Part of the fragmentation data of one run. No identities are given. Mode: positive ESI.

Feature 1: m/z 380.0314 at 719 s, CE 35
m/z 311.9653, relInt 1000

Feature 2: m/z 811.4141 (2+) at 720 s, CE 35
m/z 666.6293, relInt 70
m/z 679.8046, relInt 121
m/z 680.5883, relInt 333
m/z 723.1216, relInt 127
m/z 736.8621, relInt 1000
m/z 788.5257, relInt 158
m/z 794.0357, relInt 55
m/z 1164.5839, relInt 85
m/z 1165.5730, relInt 110
m/z 1222.5730, relInt 45

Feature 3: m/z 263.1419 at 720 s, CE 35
m/z 135.0104, relInt 86
m/z 149.1970, relInt 92
m/z 206.1153, relInt 96
m/z 216.9620, relInt 208
m/z 221.9097, relInt 208
m/z 235.0219, relInt 97
m/z 239.7772, relInt 95
m/z 245.0530, relInt 1000
m/z 247.0978, relInt 93
m/z 253.7324, relInt 106

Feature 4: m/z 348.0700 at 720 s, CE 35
m/z 119.0822, relInt 67
m/z 136.0823, relInt 1000
m/z 268.1444, relInt 23
m/z 330.0947, relInt 162

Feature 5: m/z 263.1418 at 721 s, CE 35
m/z 86.1811, relInt 77
m/z 132.1331, relInt 1000

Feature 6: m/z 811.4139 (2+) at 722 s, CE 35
m/z 666.3054, relInt 151
m/z 680.2903, relInt 636
m/z 723.0456, relInt 134
m/z 736.6826, relInt 1000
m/z 737.4752, relInt 274
m/z 788.1872, relInt 172
m/z 789.0170, relInt 86
m/z 794.0915, relInt 89
m/z 1164.5615, relInt 121
m/z 1165.6003, relInt 152

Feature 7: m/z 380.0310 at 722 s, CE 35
m/z 249.1973, relInt 23
m/z 311.9443, relInt 1000

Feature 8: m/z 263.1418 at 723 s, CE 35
m/z 86.2233, relInt 82
m/z 132.1427, relInt 1000

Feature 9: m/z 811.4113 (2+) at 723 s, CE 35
m/z 666.4312, relInt 89
m/z 679.8031, relInt 259
m/z 680.5394, relInt 321
m/z 723.0217, relInt 104
m/z 736.6257, relInt 1000
m/z 737.4859, relInt 224
m/z 788.1618, relInt 243
m/z 793.2052, relInt 85
m/z 1164.4775, relInt 161
m/z 1165.4941, relInt 119

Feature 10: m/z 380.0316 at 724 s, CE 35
m/z 249.1058, relInt 35
m/z 311.9131, relInt 1000

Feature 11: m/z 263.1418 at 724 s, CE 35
m/z 86.1536, relInt 80
m/z 132.1308, relInt 1000

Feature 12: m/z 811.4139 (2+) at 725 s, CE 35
m/z 666.5175, relInt 113
m/z 679.9557, relInt 254
m/z 680.6303, relInt 371
m/z 723.1066, relInt 104
m/z 736.6922, relInt 1000
m/z 737.5604, relInt 276
m/z 788.5529, relInt 152
m/z 793.5984, relInt 93
m/z 1164.4836, relInt 98
m/z 1165.5444, relInt 151

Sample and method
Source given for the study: Brassica oleracea var. capitata
Acquired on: LTQ-FT (Thermo Fisher Scientific)
This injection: cultivar: K7-705; organism: Brassica oleracea var. capitata; tissue: leaf
Project: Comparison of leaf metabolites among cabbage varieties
